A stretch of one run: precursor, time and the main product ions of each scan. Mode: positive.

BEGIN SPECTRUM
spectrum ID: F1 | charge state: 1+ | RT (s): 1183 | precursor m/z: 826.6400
767.6227 1000
184.1152 752
768.7233 618
643.6791 131
808.8184 129
767.0125 123
462.4282 105
464.4360 89
583.6943 65
185.1737 57
721.6323 55
764.7587 54
295.6801 47
516.5792 46
END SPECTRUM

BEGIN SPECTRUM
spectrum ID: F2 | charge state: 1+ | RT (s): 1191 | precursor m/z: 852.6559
794.7108 1000
793.7025 911
792.5151 342
184.0858 313
669.5339 281
490.5463 220
816.6800 122
834.8220 119
711.6003 115
835.6595 102
464.6725 97
478.4830 95
817.7035 83
823.4666 73
END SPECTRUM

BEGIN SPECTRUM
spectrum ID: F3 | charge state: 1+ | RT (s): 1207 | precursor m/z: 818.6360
760.6380 1000
184.0345 342
759.5896 205
758.7023 76
END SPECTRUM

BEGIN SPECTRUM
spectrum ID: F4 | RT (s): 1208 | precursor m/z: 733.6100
184.0761 1000
185.0358 163
714.5999 146
715.6150 33
292.2796 30
END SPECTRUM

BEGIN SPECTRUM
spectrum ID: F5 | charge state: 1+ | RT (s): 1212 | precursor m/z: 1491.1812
943.6385 1000
760.5737 956
731.5620 614
774.5985 104
943.0248 70
713.5867 29
944.5782 29
745.6566 27
761.5771 27
884.5634 23
END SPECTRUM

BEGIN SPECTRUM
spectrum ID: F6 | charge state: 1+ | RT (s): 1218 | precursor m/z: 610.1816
355.0702 1000
221.0844 323
281.0512 238
266.9991 166
400.9848 166
285.0097 159
149.0449 121
415.0368 109
299.0619 92
147.0657 75
239.0951 62
326.9659 40
418.9952 30
344.9770 21
END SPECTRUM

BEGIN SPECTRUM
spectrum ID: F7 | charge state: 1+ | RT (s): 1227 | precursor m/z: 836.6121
184.0273 1000
776.4453 343
775.7320 127
652.6231 48
777.3926 47
650.5959 26
END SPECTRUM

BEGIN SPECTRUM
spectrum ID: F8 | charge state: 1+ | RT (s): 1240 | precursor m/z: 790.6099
184.0732 1000
186.0775 421
185.0767 421
187.0810 99
124.9994 35
END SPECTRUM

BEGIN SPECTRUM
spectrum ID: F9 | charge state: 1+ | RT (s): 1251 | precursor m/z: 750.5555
184.0732 1000
185.0769 228
146.9817 143
186.0778 97
496.2510 84
387.2876 80
119.0856 67
383.8978 46
457.8578 43
411.9045 43
151.1670 42
674.3567 42
613.3011 40
92.9307 37
END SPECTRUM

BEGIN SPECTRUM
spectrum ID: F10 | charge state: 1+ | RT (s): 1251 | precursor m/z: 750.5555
392.2738 1000
364.2952 939
390.2250 571
626.5469 533
732.5284 455
184.0471 432
625.5401 395
387.4087 333
663.4799 258
359.3208 181
609.5850 149
361.3385 116
707.6109 115
627.4823 110
END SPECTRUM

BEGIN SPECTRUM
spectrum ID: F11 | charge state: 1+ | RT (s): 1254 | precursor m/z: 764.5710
102.1274 1000
184.0732 114
495.2395 37
387.2877 33
551.2995 31
361.2735 23
END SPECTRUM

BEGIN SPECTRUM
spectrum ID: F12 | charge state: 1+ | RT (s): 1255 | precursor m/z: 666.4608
497.2719 1000
498.2745 940
554.3376 616
553.3349 386
496.2711 286
610.3996 166
441.2095 163
442.2116 108
552.3348 71
440.2083 68
609.3995 47
495.2684 32
439.1989 30
495.2349 29
END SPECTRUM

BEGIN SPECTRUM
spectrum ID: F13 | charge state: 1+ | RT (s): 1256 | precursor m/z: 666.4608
610.3464 1000
609.4381 358
554.3090 151
553.3369 104
608.5948 69
552.2896 28
END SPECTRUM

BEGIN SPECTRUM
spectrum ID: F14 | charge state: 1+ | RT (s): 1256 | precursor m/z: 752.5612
611.5823 1000
390.2525 414
734.6702 110
363.2898 107
664.4471 39
391.2650 36
627.5967 29
733.5110 27
663.6660 24
184.0965 23
392.3326 21
END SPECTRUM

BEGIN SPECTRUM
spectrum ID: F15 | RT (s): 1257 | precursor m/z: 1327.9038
664.5181 1000
663.5402 715
608.3546 417
665.4580 417
495.3889 403
496.3164 331
552.3900 305
551.5192 264
607.4507 224
609.3582 140
497.2853 92
553.3381 87
384.1777 68
383.2552 66
END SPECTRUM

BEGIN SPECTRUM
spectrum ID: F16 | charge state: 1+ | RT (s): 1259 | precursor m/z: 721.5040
184.0793 1000
185.1223 370
281.3508 96
480.2852 88
186.1296 74
479.3077 64
575.2631 48
280.2704 37
469.3819 36
663.3218 35
END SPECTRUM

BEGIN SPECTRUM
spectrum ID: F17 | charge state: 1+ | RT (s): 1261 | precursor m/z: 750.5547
390.2541 1000
663.5175 160
364.3079 121
609.5780 118
361.4188 116
626.6906 113
392.3698 108
184.1021 85
625.5249 83
732.5995 72
387.1088 65
707.6898 56
664.3594 47
359.4326 36
END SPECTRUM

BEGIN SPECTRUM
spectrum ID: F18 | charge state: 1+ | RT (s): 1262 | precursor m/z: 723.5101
625.6107 1000
663.4792 849
664.5643 623
603.6606 126
705.5858 114
607.4997 100
599.5802 81
184.0805 54
185.1273 52
706.5540 37
598.8227 34
387.3658 29
680.6218 29
661.4886 25
END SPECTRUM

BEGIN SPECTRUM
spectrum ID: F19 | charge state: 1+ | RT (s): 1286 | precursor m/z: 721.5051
184.0560 1000
662.4039 115
185.0890 83
703.6817 34
469.4140 29
597.5320 23
703.0281 22
663.4742 22
END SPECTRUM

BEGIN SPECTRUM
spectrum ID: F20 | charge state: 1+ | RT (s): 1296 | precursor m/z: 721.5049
184.0731 1000
185.0768 134
598.5533 42
146.9810 32
END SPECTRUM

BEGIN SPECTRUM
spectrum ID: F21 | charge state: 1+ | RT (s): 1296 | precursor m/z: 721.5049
184.0334 1000
597.6534 194
703.7729 166
704.6965 86
185.0776 78
580.5724 73
661.7846 60
663.5859 48
526.3698 44
575.4022 40
478.3200 40
493.4532 34
482.4847 33
685.8112 32
END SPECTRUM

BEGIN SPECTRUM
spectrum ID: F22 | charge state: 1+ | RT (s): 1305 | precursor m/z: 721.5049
184.0731 1000
598.5521 328
185.0768 139
146.9813 85
680.9199 32
314.1834 31
208.0922 27
420.7285 26
713.1725 25
669.7745 24
284.9299 24
313.0091 24
426.9153 23
END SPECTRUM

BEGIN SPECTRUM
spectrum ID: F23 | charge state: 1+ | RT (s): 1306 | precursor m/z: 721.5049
184.0338 1000
703.7970 227
704.5922 145
185.1226 121
661.3848 118
702.7098 108
580.6562 61
608.6100 59
589.5840 48
595.4276 47
597.5577 47
483.4979 46
482.8432 45
623.7520 40
END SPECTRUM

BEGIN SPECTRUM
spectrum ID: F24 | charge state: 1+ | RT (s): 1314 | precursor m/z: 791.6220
184.0731 1000
185.0766 312
186.0774 222
124.9995 39
187.0809 26
END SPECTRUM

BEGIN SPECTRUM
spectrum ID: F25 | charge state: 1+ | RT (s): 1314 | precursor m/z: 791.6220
184.0116 1000
185.0244 323
186.0317 244
761.8781 43
187.0866 29
END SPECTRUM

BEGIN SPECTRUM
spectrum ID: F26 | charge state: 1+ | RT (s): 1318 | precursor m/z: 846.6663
788.6485 1000
787.5306 857
184.0864 111
663.6486 71
705.6393 37
828.5601 32
END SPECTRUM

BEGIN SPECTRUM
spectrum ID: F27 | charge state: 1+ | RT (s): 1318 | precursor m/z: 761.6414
184.0877 1000
185.0183 179
742.6196 178
743.6304 37
END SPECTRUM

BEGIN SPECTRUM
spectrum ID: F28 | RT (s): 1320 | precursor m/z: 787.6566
184.0433 1000
185.0409 254
769.6939 253
186.0478 95
END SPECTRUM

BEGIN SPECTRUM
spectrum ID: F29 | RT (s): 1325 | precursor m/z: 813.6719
184.0130 1000
795.6382 293
185.0113 282
186.0833 81
796.7667 31
794.7053 22
END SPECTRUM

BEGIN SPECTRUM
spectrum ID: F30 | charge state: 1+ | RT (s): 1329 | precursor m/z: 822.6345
184.0248 1000
762.5814 551
763.5678 346
681.6082 64
639.5670 33
761.6470 32
638.7062 21
793.1181 20
END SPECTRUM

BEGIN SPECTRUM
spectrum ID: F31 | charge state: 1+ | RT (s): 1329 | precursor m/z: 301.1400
283.1275 1000
245.2150 967
282.0643 743
240.1340 676
255.1935 666
241.1322 423
284.2823 329
171.0514 325
265.2821 226
274.0248 196
258.1671 177
143.0153 166
227.0930 139
96.8855 133
END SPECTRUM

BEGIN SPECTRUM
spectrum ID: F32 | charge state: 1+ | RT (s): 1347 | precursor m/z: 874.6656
184.0413 1000
814.6266 146
815.5927 92
564.4619 38
691.6721 28
554.4689 22
END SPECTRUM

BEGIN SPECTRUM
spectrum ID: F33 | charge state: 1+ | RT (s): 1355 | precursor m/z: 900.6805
184.0404 1000
840.6799 156
841.6441 127
590.5542 91
717.6855 47
882.7295 27
839.8135 24
END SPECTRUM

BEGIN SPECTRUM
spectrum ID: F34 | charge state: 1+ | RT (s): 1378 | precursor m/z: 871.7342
688.5367 1000
184.0728 397
633.3615 138
239.7514 66
590.4097 65
446.1689 63
530.2654 62
104.1061 62
812.9999 62
208.1906 62
401.2746 61
492.5090 61
116.9445 58
386.7082 53
END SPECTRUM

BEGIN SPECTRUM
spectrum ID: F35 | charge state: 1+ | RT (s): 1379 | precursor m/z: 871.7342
688.5176 1000
812.6192 392
853.6412 71
633.4885 61
835.7294 54
687.6698 54
811.6522 51
836.7496 47
825.7179 37
842.6878 34
686.5562 30
852.7535 28
632.5718 25
854.4713 22
END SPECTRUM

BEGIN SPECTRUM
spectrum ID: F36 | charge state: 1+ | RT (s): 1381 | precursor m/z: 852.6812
184.0174 1000
792.5818 243
793.5868 179
852.6713 33
669.5444 31
590.4294 30
668.5966 22
END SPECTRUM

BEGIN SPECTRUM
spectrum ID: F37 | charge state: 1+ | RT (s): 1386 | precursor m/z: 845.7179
827.6556 1000
607.3857 831
662.5330 726
184.0377 625
809.6747 493
460.3633 401
816.0920 396
461.3787 374
786.5470 345
826.9133 296
787.5819 286
635.3640 224
810.7853 213
530.8625 206
END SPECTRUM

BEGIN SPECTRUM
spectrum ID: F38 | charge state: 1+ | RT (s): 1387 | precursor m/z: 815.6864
184.0470 1000
797.6611 249
185.0077 229
796.6608 106
186.0109 67
806.7128 32
604.6381 27
END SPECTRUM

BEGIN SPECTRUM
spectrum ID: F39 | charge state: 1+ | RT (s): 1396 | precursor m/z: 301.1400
283.2121 1000
244.9742 776
282.1299 328
278.7098 203
125.1616 198
265.3175 194
241.0466 172
240.1487 163
284.2239 123
227.2629 120
137.1675 119
179.1947 97
243.1408 80
165.1654 73
END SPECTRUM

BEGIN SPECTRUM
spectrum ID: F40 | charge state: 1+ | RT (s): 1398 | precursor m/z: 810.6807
184.0731 1000
627.5867 935
751.5795 417
626.5825 157
146.9816 123
810.6709 75
185.0764 48
750.5764 35
262.2521 31
124.9997 31
263.2557 23
605.6058 21
END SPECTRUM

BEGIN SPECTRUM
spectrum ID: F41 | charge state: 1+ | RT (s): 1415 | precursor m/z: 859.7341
475.3726 1000
474.3451 998
841.5720 393
385.2441 212
386.2635 176
823.6744 167
824.6869 100
621.3776 89
718.6433 71
676.5162 67
184.0000 44
829.3301 41
800.5594 40
799.5262 29
END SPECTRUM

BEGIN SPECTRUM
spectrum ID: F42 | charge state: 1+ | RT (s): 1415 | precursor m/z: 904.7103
183.9938 1000
844.5653 375
845.5985 198
185.0850 85
885.5942 82
887.7037 72
590.4044 60
886.6728 60
721.7217 56
720.6192 50
781.4984 45
823.7274 38
843.5642 33
619.4620 30
END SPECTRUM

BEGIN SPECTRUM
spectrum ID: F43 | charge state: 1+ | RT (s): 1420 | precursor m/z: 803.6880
184.0746 1000
185.0203 199
785.6831 164
186.1257 80
784.6813 26
END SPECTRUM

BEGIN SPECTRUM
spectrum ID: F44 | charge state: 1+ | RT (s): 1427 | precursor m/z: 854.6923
184.0279 1000
795.6520 74
184.9948 52
794.6460 39
592.4844 27
END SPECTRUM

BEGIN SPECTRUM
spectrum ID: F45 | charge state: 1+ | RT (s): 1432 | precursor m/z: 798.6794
184.0732 1000
185.0769 106
615.6251 40
747.5167 33
264.2681 32
124.9996 31
278.2851 21
END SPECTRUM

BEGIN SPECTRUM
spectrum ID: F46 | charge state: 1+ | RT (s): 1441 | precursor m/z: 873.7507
184.0733 1000
635.3870 346
690.5504 180
778.6112 103
104.1064 101
654.6180 99
633.3848 81
814.5709 80
855.6458 80
185.0772 74
186.0762 62
634.3934 55
726.0836 54
614.3915 49
END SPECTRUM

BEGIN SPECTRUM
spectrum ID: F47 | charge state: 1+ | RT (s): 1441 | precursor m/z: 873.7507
635.4214 1000
855.6737 910
837.6977 817
838.7526 654
690.5523 564
854.8964 375
814.5667 314
839.7388 155
688.7280 151
856.7254 144
599.5167 137
815.6713 133
634.3733 119
689.7757 112
END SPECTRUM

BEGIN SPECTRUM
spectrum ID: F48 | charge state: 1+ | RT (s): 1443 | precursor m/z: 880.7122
183.9781 1000
696.5285 61
697.6251 59
592.4152 52
820.6335 47
821.6544 35
862.7413 34
861.6345 23
END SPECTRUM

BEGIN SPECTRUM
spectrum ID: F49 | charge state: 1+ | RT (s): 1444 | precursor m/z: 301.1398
301.1432 1000
283.1995 259
245.1123 253
241.2658 80
240.2387 77
170.9398 43
259.1527 41
284.1947 34
173.8381 28
282.1558 25
141.1344 23
189.1121 22
213.2032 22
135.1035 21
END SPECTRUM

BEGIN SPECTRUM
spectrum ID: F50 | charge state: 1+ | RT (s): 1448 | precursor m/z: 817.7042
184.0200 1000
799.7067 253
185.0224 235
186.0444 86
798.6608 74
758.5448 57
693.5726 25
END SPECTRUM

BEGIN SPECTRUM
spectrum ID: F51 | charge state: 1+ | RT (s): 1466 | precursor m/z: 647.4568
647.4587 1000
441.2923 161
347.1775 57
442.2952 46
591.3965 38
385.2297 20
403.2402 16
592.4006 16
348.1808 12
147.1170 11
189.1641 11
291.1146 10
END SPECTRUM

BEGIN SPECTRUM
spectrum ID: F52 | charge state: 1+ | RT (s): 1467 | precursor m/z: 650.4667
443.4336 1000
593.4742 628
441.9773 309
592.5164 160
387.9662 117
386.4742 109
594.4275 79
348.2811 66
441.3122 56
537.4966 36
481.5789 26
END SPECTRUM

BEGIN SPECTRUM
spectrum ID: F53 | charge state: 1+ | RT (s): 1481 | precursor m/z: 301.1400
245.1844 1000
240.8599 954
170.8995 852
283.2345 780
282.2637 652
255.2041 304
273.2613 297
187.0508 275
259.2419 260
121.0794 232
174.1769 219
213.1619 208
177.2108 193
203.1066 168
END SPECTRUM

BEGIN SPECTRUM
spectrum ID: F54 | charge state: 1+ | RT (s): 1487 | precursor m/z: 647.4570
647.4641 1000
441.2535 921
591.3752 353
385.1966 112
347.1387 75
535.3105 25
291.0625 23
442.0362 21
329.1187 20
END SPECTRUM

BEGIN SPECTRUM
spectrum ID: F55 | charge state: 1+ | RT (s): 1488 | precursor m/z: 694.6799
676.6633 1000
636.5951 379
618.5916 285
677.5673 188
676.0102 163
659.6237 147
658.4966 125
311.3781 61
634.4709 47
674.8287 43
635.7612 43
309.2743 35
663.5101 31
610.0024 28
END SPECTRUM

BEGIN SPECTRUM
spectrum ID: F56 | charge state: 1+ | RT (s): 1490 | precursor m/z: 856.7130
183.9769 1000
796.3969 81
599.5254 79
838.7243 77
839.6794 69
597.4815 57
715.6596 51
791.5040 50
837.7514 43
545.4257 39
650.2402 38
797.5259 33
598.5690 33
813.5315 32
END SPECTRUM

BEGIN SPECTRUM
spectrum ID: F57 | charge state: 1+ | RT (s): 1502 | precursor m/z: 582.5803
582.5848 1000
311.2751 610
298.2971 509
312.2894 28
309.2693 21
339.3160 20
299.2375 20
272.2566 13
END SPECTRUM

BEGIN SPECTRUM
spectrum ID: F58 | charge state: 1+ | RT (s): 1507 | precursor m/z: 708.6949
650.6227 1000
632.6591 977
690.6432 218
663.5674 82
691.6483 79
673.7540 57
581.4669 44
652.5626 28
411.4452 27
672.8196 23
END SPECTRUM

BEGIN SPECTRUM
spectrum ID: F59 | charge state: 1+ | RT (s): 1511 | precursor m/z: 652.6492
634.6483 1000
298.3101 243
354.3726 128
280.2997 114
284.2947 71
282.3145 61
616.6385 57
316.3206 53
368.3882 37
266.2842 36
268.3001 36
309.2780 23
95.0853 21
301.2919 21
END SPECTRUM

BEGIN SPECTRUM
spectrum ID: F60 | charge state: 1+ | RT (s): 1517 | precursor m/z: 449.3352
407.3856 1000
291.1352 884
141.0699 790
290.1049 782
142.1068 627
85.1131 308
431.3148 268
289.0358 258
99.0986 252
308.1208 208
309.2052 208
393.0307 149
100.0895 123
143.1606 100
END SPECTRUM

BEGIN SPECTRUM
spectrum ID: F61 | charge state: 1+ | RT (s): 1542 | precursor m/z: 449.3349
141.1676 1000
290.0961 976
291.1982 889
142.1496 779
85.1091 486
308.1943 418
309.2566 381
289.1966 339
99.0329 320
431.4585 308
143.1531 285
307.2671 116
150.0278 91
388.8438 91
END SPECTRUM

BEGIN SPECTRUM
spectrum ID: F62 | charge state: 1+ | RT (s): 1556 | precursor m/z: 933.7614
933.7538 1000
915.8146 651
916.8633 562
873.8231 355
872.7961 277
897.9637 152
914.7540 132
602.5637 118
601.5313 115
605.5322 109
898.9139 95
843.7606 93
874.8089 82
628.6683 81
END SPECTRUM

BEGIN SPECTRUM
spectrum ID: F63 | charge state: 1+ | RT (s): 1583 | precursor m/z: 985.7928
900.7137 1000
925.7236 257
733.4788 254
732.4948 218
705.3832 184
939.6936 150
707.4080 127
938.6974 104
927.7202 102
620.4794 65
100.0806 62
598.4834 60
184.0731 52
704.3905 50
END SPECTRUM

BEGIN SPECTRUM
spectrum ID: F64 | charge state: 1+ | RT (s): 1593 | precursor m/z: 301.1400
283.2807 1000
245.0806 500
125.1189 290
255.1712 228
273.1690 220
282.3156 212
160.1545 198
227.2251 197
201.1237 188
215.0619 177
241.0647 165
135.1122 146
212.2209 119
171.1076 115
END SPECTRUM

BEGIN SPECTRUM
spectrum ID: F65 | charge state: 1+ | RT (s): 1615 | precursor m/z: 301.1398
245.1146 1000
283.2781 296
241.0085 234
284.3034 219
171.2018 212
203.0630 94
248.2639 92
93.0397 72
121.0533 69
238.0427 67
119.1350 59
175.2183 55
170.1902 54
243.0929 52
END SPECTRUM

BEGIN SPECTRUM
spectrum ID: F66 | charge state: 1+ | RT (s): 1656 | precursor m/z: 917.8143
635.5881 1000
613.5245 652
647.5577 637
637.5583 387
621.5076 305
611.5572 268
639.6527 211
661.5368 160
882.3546 120
899.5220 118
589.0027 118
291.3571 104
612.4069 97
649.4943 95
END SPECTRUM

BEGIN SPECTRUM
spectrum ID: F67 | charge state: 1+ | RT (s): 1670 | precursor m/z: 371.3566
244.2116 1000
260.2468 720
258.2090 644
288.2278 631
274.2455 561
243.1900 466
216.1653 459
234.2074 403
161.1327 382
204.1833 357
135.1181 338
230.1605 337
147.1191 332
259.2196 325
END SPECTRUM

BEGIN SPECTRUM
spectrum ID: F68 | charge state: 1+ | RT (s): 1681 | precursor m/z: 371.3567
244.1930 1000
260.2460 676
258.2436 601
288.2914 585
274.2994 539
243.2240 481
216.1947 432
161.1423 393
234.2229 376
204.1984 372
190.1585 336
162.1659 331
230.2196 328
259.2585 326
END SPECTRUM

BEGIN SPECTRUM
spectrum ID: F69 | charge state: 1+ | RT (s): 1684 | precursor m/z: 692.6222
370.3585 1000
369.3426 680
371.3962 306
675.5692 284
674.5269 107
323.3387 37
243.2166 32
407.3663 29
309.2546 24
541.6645 24
287.2992 23
632.5833 22
413.4067 22
274.1783 20
END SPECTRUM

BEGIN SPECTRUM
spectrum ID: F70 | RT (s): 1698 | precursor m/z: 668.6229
370.2717 1000
371.3912 802
369.3445 373
651.6443 84
311.2283 67
650.8619 47
243.1971 46
283.2873 43
660.3959 39
233.1919 32
234.2630 28
259.0883 23
631.4207 22
608.4852 21
END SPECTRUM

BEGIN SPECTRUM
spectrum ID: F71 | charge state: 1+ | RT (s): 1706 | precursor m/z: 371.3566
244.2335 1000
260.2378 670
258.2580 609
288.2996 563
274.2700 531
243.2383 493
216.1994 424
234.2577 400
204.2048 383
230.2043 346
259.2468 341
161.1908 328
135.1411 323
147.1434 319
END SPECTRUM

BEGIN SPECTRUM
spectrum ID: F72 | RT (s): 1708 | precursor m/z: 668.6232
370.3219 1000
371.3001 677
369.3129 483
651.4976 112
650.6450 80
311.3637 49
395.3257 33
524.4015 22
609.3474 21
END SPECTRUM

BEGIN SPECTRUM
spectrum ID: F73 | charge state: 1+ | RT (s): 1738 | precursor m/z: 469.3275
469.3220 1000
329.1447 186
451.3482 151
452.2812 88
450.4620 42
409.2819 40
408.4266 21
283.2249 17
410.7322 17
424.1034 15
460.8777 15
433.1241 10
427.2954 9
350.2342 9
END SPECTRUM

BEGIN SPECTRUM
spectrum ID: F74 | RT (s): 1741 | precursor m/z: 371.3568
244.2283 1000
260.2536 659
258.2565 618
288.2689 595
274.2708 513
243.2260 480
234.2476 405
216.2245 397
204.2455 376
230.2263 336
162.2110 322
259.2628 312
190.2093 308
203.2453 300
END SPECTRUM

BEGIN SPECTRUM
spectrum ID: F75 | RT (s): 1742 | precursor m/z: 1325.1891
673.9919 1000
1295.0931 449
616.7653 243
1293.8505 231
1263.0017 188
1013.6194 173
1071.9976 156
1281.5654 121
1284.7305 109
1056.0264 106
1275.7305 90
674.6743 80
1226.7921 70
730.5134 67
END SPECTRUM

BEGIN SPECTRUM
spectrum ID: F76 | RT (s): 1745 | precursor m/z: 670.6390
370.3876 1000
371.3446 658
653.5367 608
652.5545 553
303.2606 469
369.3885 420
624.4788 198
283.2380 152
555.4359 108
301.3485 107
634.6418 101
482.1531 88
637.6091 76
315.8747 72
END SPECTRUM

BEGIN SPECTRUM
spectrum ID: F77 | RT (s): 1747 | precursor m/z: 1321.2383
1302.3086 1000
1303.3383 526
1260.6155 480
1284.7424 470
1303.9581 432
1267.8273 266
1262.5298 263
1306.2036 226
1023.7336 192
1178.3092 174
1083.8910 170
1160.9728 162
1280.9011 160
1257.7849 155
END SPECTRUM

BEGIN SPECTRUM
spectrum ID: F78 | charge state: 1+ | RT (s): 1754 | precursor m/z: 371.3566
244.2087 1000
258.2215 669
260.2567 651
288.2971 554
274.2615 488
243.1848 459
204.1954 397
161.1441 396
216.1710 395
162.1616 391
234.2201 382
190.1771 368
135.1057 343
259.2213 326
END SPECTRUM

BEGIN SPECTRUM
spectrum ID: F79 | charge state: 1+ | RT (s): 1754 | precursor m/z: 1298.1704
1279.9435 1000
1061.7124 474
621.4156 471
426.6826 462
451.0656 433
983.9557 430
982.8389 423
324.2522 417
774.5251 413
1195.7201 396
564.2185 354
227.9084 351
242.0441 350
165.0781 346
END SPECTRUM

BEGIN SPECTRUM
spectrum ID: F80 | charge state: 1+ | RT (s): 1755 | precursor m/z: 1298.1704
1279.9824 1000
1280.9532 466
1281.9756 242
1267.9506 227
1238.5995 216
1282.9727 192
1249.9423 178
1241.3241 169
1087.8850 161
1239.2190 131
1209.0820 127
1102.2352 125
1268.8164 124
1269.8091 117
END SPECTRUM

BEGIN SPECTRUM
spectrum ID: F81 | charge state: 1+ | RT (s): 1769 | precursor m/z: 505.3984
487.4507 1000
496.9336 714
447.0677 453
445.0523 361
488.4001 303
486.5374 240
446.0891 235
497.7203 157
411.4651 149
417.1854 140
174.1209 138
281.0242 137
387.2599 135
269.0092 130
END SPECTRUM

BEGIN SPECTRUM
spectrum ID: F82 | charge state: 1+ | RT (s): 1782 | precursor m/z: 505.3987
496.9057 1000
487.3931 476
445.2919 382
488.4026 258
447.1898 238
486.5388 233
469.3377 224
446.2358 196
463.1976 161
389.1713 130
252.9098 124
444.1586 124
421.1288 119
420.1916 106
END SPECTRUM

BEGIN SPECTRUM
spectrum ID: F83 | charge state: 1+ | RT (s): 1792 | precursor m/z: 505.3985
497.1016 1000
487.4621 461
445.2573 278
488.3824 193
447.2474 184
420.9083 183
417.2897 133
429.2485 129
446.4692 119
388.9596 119
253.1005 108
370.9795 100
463.2234 93
469.2690 90
END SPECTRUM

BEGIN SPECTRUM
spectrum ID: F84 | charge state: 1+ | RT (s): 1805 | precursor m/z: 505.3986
487.4056 1000
496.8278 803
505.4028 718
447.1359 368
445.3059 313
469.4560 281
486.5081 238
497.4468 219
386.7832 218
252.9893 211
488.3123 207
389.0050 184
365.2935 154
446.2477 145
END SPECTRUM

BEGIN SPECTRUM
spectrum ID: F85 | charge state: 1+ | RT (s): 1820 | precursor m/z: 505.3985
496.9579 1000
487.2073 749
447.2015 290
488.3002 243
387.0634 212
252.9557 186
445.3093 155
469.1585 110
329.3519 94
420.4821 86
462.9211 85
393.2512 73
460.9400 64
267.2720 64
END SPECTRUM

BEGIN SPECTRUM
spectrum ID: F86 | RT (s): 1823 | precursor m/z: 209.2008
149.0042 1000
190.9685 831
166.9681 486
182.1806 217
139.0839 185
100.0897 52
153.1398 41
END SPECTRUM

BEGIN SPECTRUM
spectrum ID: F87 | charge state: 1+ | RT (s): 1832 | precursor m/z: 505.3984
497.0519 1000
487.3473 932
447.1915 748
445.3031 632
387.0154 384
389.1282 348
253.0618 337
488.3609 256
419.6816 191
460.8817 156
329.3038 154
470.2060 148
226.1481 145
448.0124 143
END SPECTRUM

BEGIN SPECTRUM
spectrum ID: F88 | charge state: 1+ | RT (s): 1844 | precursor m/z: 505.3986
496.9500 1000
487.6516 561
445.2177 495
447.2663 406
329.2958 316
488.4105 239
483.8260 203
486.5665 196
420.8989 173
389.0414 172
463.3949 168
387.0922 150
400.9792 120
364.4431 115
END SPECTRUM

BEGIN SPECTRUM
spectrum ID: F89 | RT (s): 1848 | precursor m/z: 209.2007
148.9825 1000
191.0109 807
166.9969 491
139.1016 227
182.1917 190
END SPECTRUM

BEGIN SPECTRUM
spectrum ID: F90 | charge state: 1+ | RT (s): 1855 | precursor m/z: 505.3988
496.7214 1000
487.1633 613
445.3557 319
488.3047 251
446.9810 218
446.2851 203
388.8143 201
419.9749 170
468.9811 142
386.7818 135
335.2982 112
329.3237 108
411.0720 102
252.8806 93
END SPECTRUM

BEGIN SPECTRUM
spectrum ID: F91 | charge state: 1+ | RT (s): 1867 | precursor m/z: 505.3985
497.2384 1000
487.4946 901
445.4715 577
488.3936 484
446.8400 463
329.1921 278
463.2527 247
253.0756 218
281.0691 201
375.2199 174
420.9508 161
461.0351 145
393.0901 141
419.1560 139
END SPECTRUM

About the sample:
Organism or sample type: Homo sapiens
Extract: modified Folch chloroform/methanol
Method: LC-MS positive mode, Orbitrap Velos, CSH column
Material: plasma
Data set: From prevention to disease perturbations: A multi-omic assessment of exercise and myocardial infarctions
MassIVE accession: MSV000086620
